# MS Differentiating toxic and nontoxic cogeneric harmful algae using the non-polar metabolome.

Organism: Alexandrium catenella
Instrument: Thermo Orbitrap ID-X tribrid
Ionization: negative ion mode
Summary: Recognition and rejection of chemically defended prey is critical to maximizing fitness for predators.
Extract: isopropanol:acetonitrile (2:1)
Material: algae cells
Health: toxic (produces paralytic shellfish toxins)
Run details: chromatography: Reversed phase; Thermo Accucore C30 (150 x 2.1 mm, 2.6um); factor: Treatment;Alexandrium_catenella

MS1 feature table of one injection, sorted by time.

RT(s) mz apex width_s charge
336 633.035 9.0e4 23 -
336 597.017 8.9e4 51 -
337 628.484 4.9e5 4 1
337 787.594 3.6e5 5 1
337 969.550 3.2e5 3 1
337 345.104 2.0e5 16 -
337 645.495 2.0e5 4 1
337 1153.942 1.7e5 3 1
337 677.572 1.3e5 4 1
337 451.039 1.2e5 12 -
337 368.999 9.9e4 14 -
337 515.016 9.0e4 43 -
337 795.563 2.9e5 9 1
337 797.579 2.2e5 6 1
338 1179.958 3.1e5 3 1
338 323.013 1.7e5 43 -
338 722.487 1.3e5 9 -
338 316.948 9.6e4 14 -
338 999.678 9.1e4 8 -
338 1133.773 8.9e4 5 -
338 397.889 1.5e5 13 -
338 665.498 1.0e5 7 -
339 1088.664 2.2e5 5 1
339 1499.014 1.0e5 3 1
339 1121.694 3.5e5 4 1
339 805.620 3.4e5 5 1
339 1011.571 3.2e5 6 1
339 1045.680 1.6e5 4 -
339 942.660 1.4e5 5 1
339 1091.992 1.1e5 4 1
339 1230.976 9.1e4 4 -
340 1231.973 4.8e5 4 1
340 1204.977 2.6e5 5 -
340 681.531 2.3e5 5 1
340 1008.009 2.0e5 6 -
340 821.579 1.6e5 4 1
340 601.460 1.4e5 4 -
340 294.179 1.1e5 6 -
340 987.490 9.9e4 4 1
341 847.538 3.2e5 4 1
341 987.561 1.9e5 5 1
341 1027.566 1.8e5 5 1
341 1086.783 1.7e5 5 1
341 703.494 1.2e5 7 -
341 241.218 1.2e5 3 -
341 983.683 1.1e5 8 1
341 1177.981 1.1e5 3 -
341 1079.683 1.1e5 4 -
341 533.043 1.1e5 7 -
341 1047.547 8.9e4 4 1
341 971.666 5.1e5 5 1
341 945.650 3.2e5 6 1
341 1161.820 2.7e5 4 1
341 1054.577 2.4e5 4 1
341 975.944 2.4e5 4 1
341 1061.623 1.3e5 3 1
341 809.594 1.3e5 5 1
341 749.558 1.2e5 5 1
341 993.560 1.2e5 3 1
341 949.678 1.2e5 4 1
341 356.998 9.5e4 7 -
341 723.542 9.1e4 5 -
341 737.536 8.7e4 3 -
341 1059.715 8.7e4 5 1
341 453.432 8.7e4 4 -
342 293.176 4.9e5 8 -
342 745.578 3.6e5 3 1
342 248.961 3.5e5 15 -
342 691.515 2.1e5 4 1
342 1071.697 1.5e5 4 -
342 861.610 1.4e5 4 1
342 849.577 1.3e5 4 1
342 479.091 1.3e5 6 -
342 665.409 1.1e5 6 -
342 1001.694 1.1e5 4 -
342 415.021 1.0e5 16 -
342 619.020 9.6e4 28 -
342 405.071 8.9e4 18 -
342 907.667 8.8e4 3 -
342 1247.311 5.6e5 4 1
342 595.542 3.8e5 4 1
342 565.405 3.1e5 4 1
342 192.989 1.7e5 15 -
342 1032.018 1.5e5 3 1
342 1158.841 1.2e5 4 1
342 541.488 1.1e5 2 -
342 547.399 1.1e5 4 -
342 465.018 1.0e5 19 -
342 781.543 1.0e5 5 -
342 921.575 1.0e5 3 -
342 383.014 9.1e4 19 -
342 531.027 9.0e4 40 -
342 727.508 8.8e4 3 -
342 213.015 8.7e4 20 -
343 1374.010 5.6e5 3 1
343 593.487 3.0e5 7 -
343 542.492 2.8e5 4 1
343 1113.654 1.9e5 5 1
343 1460.000 1.1e5 5 1
343 1490.059 9.7e4 3 1
343 591.404 1.8e5 4 1
343 971.567 1.5e5 3 -
343 564.408 1.5e5 3 -
343 590.408 9.3e4 4 -
344 723.484 5.1e5 10 1
344 1742.019 4.1e5 3 1
344 883.479 1.6e5 4 1
344 1031.685 1.4e5 10 -
344 1053.581 1.3e5 4 -
344 963.499 1.3e5 2 -
344 805.560 9.9e4 4 -
344 212.911 1.8e5 33 -
344 1091.708 9.8e4 6 1
345 973.512 4.1e5 6 1
345 883.577 2.9e5 5 1
345 1007.485 1.8e5 5 1
345 1000.530 1.7e5 5 1
345 691.501 1.7e5 5 1
345 1879.084 1.3e5 5 -
345 633.619 1.2e5 6 -
345 905.652 1.1e5 7 1
345 1807.054 9.5e4 3 -
346 937.534 3.9e5 6 1
346 1120.518 2.2e5 5 1
346 1876.078 1.8e5 3 1
346 929.567 1.8e5 3 1
346 200.859 1.5e5 6 -
346 628.552 1.3e5 5 -
346 1095.523 1.2e5 3 -
346 1672.913 1.1e5 5 1
346 1014.726 1.1e5 3 1
346 1187.503 1.0e5 5 -
346 742.530 1.0e5 4 -
346 696.539 9.2e4 6 2
347 1080.557 1.0e5 5 -
347 909.593 4.1e5 5 1
347 955.583 2.1e5 4 1
348 1119.515 2.3e5 5 -
348 969.524 2.1e5 3 -
348 931.668 1.2e5 5 1
348 757.543 1.1e5 5 1
348 1115.540 1.1e5 4 -
348 825.531 8.8e4 4 -
349 724.519 3.2e5 4 1
349 988.710 2.5e5 5 1
349 678.529 2.1e5 4 1
349 825.604 1.5e5 6 1
350 1907.054 9.3e4 6 1
350 1020.676 1.9e5 6 1
350 653.584 1.3e5 6 -
350 320.998 9.9e4 24 -
350 1088.664 9.8e4 4 -
350 353.004 9.4e4 42 -
350 681.531 9.2e4 6 -
350 368.999 8.8e4 12 -
351 749.499 2.9e5 5 1
351 370.994 9.8e4 38 -
352 801.574 2.2e5 4 1
352 1009.555 1.4e5 5 1
352 1045.680 1.4e5 7 1
352 583.038 9.3e4 21 -
352 921.503 5.6e5 5 1
352 226.995 1.2e5 21 -
353 987.561 3.9e5 4 1
353 970.527 1.9e5 9 1
353 680.515 1.8e5 6 -
353 273.017 1.2e5 22 -
353 840.310 9.9e4 3 -
353 403.001 9.2e4 24 -
353 1001.702 9.0e4 2 -
353 351.008 8.7e4 9 -
353 1259.008 8.6e4 3 -
353 1086.518 2.4e5 6 1
353 926.673 1.1e5 4 -
353 401.005 1.0e5 13 -
353 1662.873 9.1e4 6 1
354 156.981 1.9e5 6 -
354 174.956 1.5e5 23 -
354 1008.502 1.2e5 4 1
354 1303.816 9.8e4 3 1
354 1396.765 9.6e4 5 1
354 1041.581 9.4e4 4 1
354 159.975 4.7e5 7 -
355 707.527 2.7e5 4 1
355 1025.713 2.5e5 8 1
355 397.889 1.4e5 14 -
355 505.011 1.2e5 22 -
356 1346.750 4.9e5 5 1
356 811.594 2.7e5 4 1
356 1002.536 1.5e5 4 1
356 160.974 1.5e5 6 -
356 1069.613 1.4e5 4 1
356 672.870 9.3e4 4 2
356 413.005 8.6e4 24 -
357 997.555 2.8e5 6 1
357 883.523 2.8e5 4 1
357 509.459 2.5e5 7 -
357 1368.732 2.3e5 5 1
357 1001.704 1.0e5 5 -
357 1100.799 1.5e5 7 1
357 1382.749 1.1e5 5 1
358 709.562 1.4e5 6 1
358 593.082 1.1e5 20 -
358 977.490 9.8e4 6 1
358 1027.566 5.7e5 5 1
358 1013.576 9.9e4 7 -
359 447.027 1.0e5 12 -
359 1071.682 4.2e5 4 1
359 735.578 1.9e5 4 1
359 1247.745 1.5e5 6 1
359 510.462 1.1e5 6 -
360 809.609 1.4e5 5 1
360 974.684 9.7e4 6 -
360 276.992 1.2e5 14 -
360 305.023 1.1e5 15 -
360 601.029 9.3e4 15 -
360 1460.036 8.7e4 4 1
361 417.017 9.1e4 39 -
362 1043.683 1.2e5 4 1
362 433.012 1.1e5 23 -
362 1131.551 1.1e5 6 1
362 1069.757 1.0e5 6 1
362 1946.153 5.5e5 4 1
362 667.515 4.0e5 5 1
362 987.544 2.4e5 5 -
362 1066.566 1.3e5 6 1
362 1041.705 9.4e4 16 1
362 440.998 9.3e4 44 -
362 1205.756 9.0e4 4 1
363 986.541 2.2e5 5 -
363 241.011 1.2e5 13 -
363 351.008 1.0e5 9 -
363 218.989 9.8e4 5 -
364 391.001 1.5e5 30 -
364 308.998 1.5e5 38 -
364 341.145 1.1e5 14 -
364 369.035 1.0e5 33 -
364 807.524 1.0e5 6 1
364 988.547 9.5e4 6 -
364 485.005 9.5e4 27 -
364 254.987 9.1e4 22 -
364 967.689 8.9e4 7 1
365 1147.713 2.4e5 6 1
365 387.026 1.4e5 29 -
365 529.031 8.7e4 14 -
366 248.961 2.6e5 6 -
366 777.565 2.0e5 4 1
367 373.010 2.0e5 28 -
367 973.681 1.4e5 9 -
367 283.001 1.1e5 7 -
367 401.005 1.0e5 3 -
367 322.993 8.8e4 4 -
367 719.547 4.6e5 4 1
367 919.631 1.6e5 8 1
368 602.528 1.9e5 3 -
368 749.499 1.2e5 3 -
368 681.512 1.1e5 5 -
368 1059.624 1.3e5 9 1
368 900.669 1.2e5 9 -
368 937.534 1.0e5 6 -
368 978.706 9.8e4 3 -
368 985.699 8.7e4 14 -
368 723.535 8.6e4 3 -
369 1082.561 5.1e5 8 -
369 1148.550 2.7e5 8 -
369 1579.133 2.5e5 6 1
369 1666.960 9.3e4 11 -
369 1985.085 8.9e4 2 1
369 945.647 3.4e5 17 1
369 1175.579 1.3e5 2 -
369 1143.571 1.2e5 8 1
369 1312.941 1.0e5 3 1
369 1266.674 9.2e4 3 -
369 1332.850 8.8e4 2 -
370 1111.564 1.2e5 8 -
370 1130.558 1.2e5 3 -
370 1002.476 2.2e5 6 -
370 1020.788 2.2e5 7 -
370 1956.151 1.8e5 4 -
370 1010.559 1.7e5 6 -
370 1021.804 1.7e5 6 -
370 1912.221 1.4e5 5 1
370 218.989 8.9e4 9 -
371 173.435 4.8e5 3 -
371 1952.146 2.4e5 5 1
371 200.859 1.9e5 6 -
372 1099.552 3.1e5 4 -
372 1121.699 2.9e5 4 1
372 1399.773 2.0e5 6 -
372 300.992 1.2e5 32 -
372 1331.847 1.0e5 7 -
372 865.477 9.5e4 5 -
372 925.682 2.9e5 10 -
372 1123.554 2.7e5 6 1
372 1085.536 2.7e5 4 1
372 1055.561 2.5e5 6 -
372 1111.497 2.4e5 5 1
372 899.666 2.2e5 9 -
372 1003.465 1.7e5 5 -
372 1160.501 1.3e5 6 -
372 1850.273 1.2e5 7 -
372 994.124 1.1e5 6 -
373 1576.131 3.2e5 6 1
373 926.685 2.9e5 8 -
373 1083.564 2.3e5 7 -
373 1066.577 2.1e5 7 1
373 1109.554 2.1e5 7 -
373 1108.588 1.2e5 8 1
373 933.684 4.7e5 6 1
373 1028.560 4.1e5 7 1
373 173.436 4.0e5 3 -
373 1147.547 3.7e5 8 -
373 1161.562 1.6e5 8 1
373 1097.731 1.5e5 4 -
373 996.547 1.3e5 4 -
373 697.879 1.1e5 5 -
374 1191.740 2.9e5 6 1
374 1056.564 2.2e5 7 -
374 1143.540 1.8e5 6 -
374 1418.749 1.4e5 7 -
374 1259.749 1.4e5 4 -
374 1303.798 1.3e5 3 -
374 170.833 1.2e5 6 -
374 975.625 1.1e5 4 -
374 312.992 1.1e5 5 -
374 1266.793 4.0e5 6 1
374 1260.752 2.1e5 7 -
374 1044.600 2.0e5 4 -
374 1265.673 1.1e5 8 -
374 401.005 1.1e5 11 -
374 356.998 9.6e4 6 -
375 935.519 5.3e5 4 1
375 959.699 4.9e5 4 1
375 1848.081 4.2e5 3 1
375 1011.715 2.5e5 5 -
375 1904.100 1.1e5 3 -
375 1023.695 1.0e5 2 -
375 1321.330 2.0e5 4 1
375 950.498 1.3e5 4 -
375 1466.974 1.0e5 3 -
375 435.007 9.1e4 12 -
375 350.988 8.8e4 15 -
376 1115.670 3.0e5 6 1
376 355.019 1.6e5 10 -
376 451.002 9.2e4 11 -
377 695.547 1.8e5 5 1
377 803.589 1.2e5 6 -
377 419.032 9.9e4 10 -
377 712.519 9.4e4 3 -
377 947.661 9.3e4 4 -
377 996.677 4.0e5 4 1
377 598.541 1.5e5 3 -
378 692.340 2.5e5 4 1
378 1064.664 9.1e4 3 -
378 1954.063 1.8e5 8 1
379 829.605 3.4e5 6 1
379 1071.473 3.1e5 4 1
379 1101.468 2.6e5 4 1
379 1945.976 1.7e5 3 1
379 1929.981 1.7e5 3 1
379 323.013 1.3e5 13 -
379 977.461 1.3e5 4 -
379 897.593 1.0e5 4 1
379 1970.057 9.1e4 6 1
380 218.989 9.5e4 26 -
380 979.459 9.5e4 4 1
380 597.017 9.0e4 9 -
380 1025.467 8.9e4 4 1
380 1569.039 4.2e5 4 1
380 299.099 3.7e5 8 -
380 757.543 2.6e5 4 1
380 993.705 1.7e5 6 1
380 992.488 1.6e5 4 -
380 417.017 9.0e4 9 -
381 825.531 1.7e5 5 1
381 345.104 1.7e5 8 -
381 1191.701 1.1e5 2 -
381 943.689 1.0e5 8 -
381 971.666 9.0e4 4 1
382 1481.895 1.3e5 4 1
382 1037.730 1.2e5 4 1
382 248.961 9.5e4 6 -
382 1063.746 8.7e4 3 -
382 1069.757 9.1e4 8 -
383 1095.773 1.0e5 6 1
383 1147.746 1.9e5 4 1
384 1259.750 1.7e5 6 1
384 1348.765 9.8e4 8 1
384 1954.148 9.6e4 5 -
384 173.436 2.3e5 4 -
384 1108.589 1.4e5 3 1
384 1094.573 1.2e5 4 -
384 1952.147 1.1e5 4 -
384 919.631 9.0e4 2 -
385 1004.544 4.0e5 4 1
385 1147.546 2.8e5 4 1
385 1071.715 2.8e5 4 1
385 1123.554 2.0e5 3 1
385 1066.578 1.5e5 3 1
385 1111.565 1.5e5 4 1
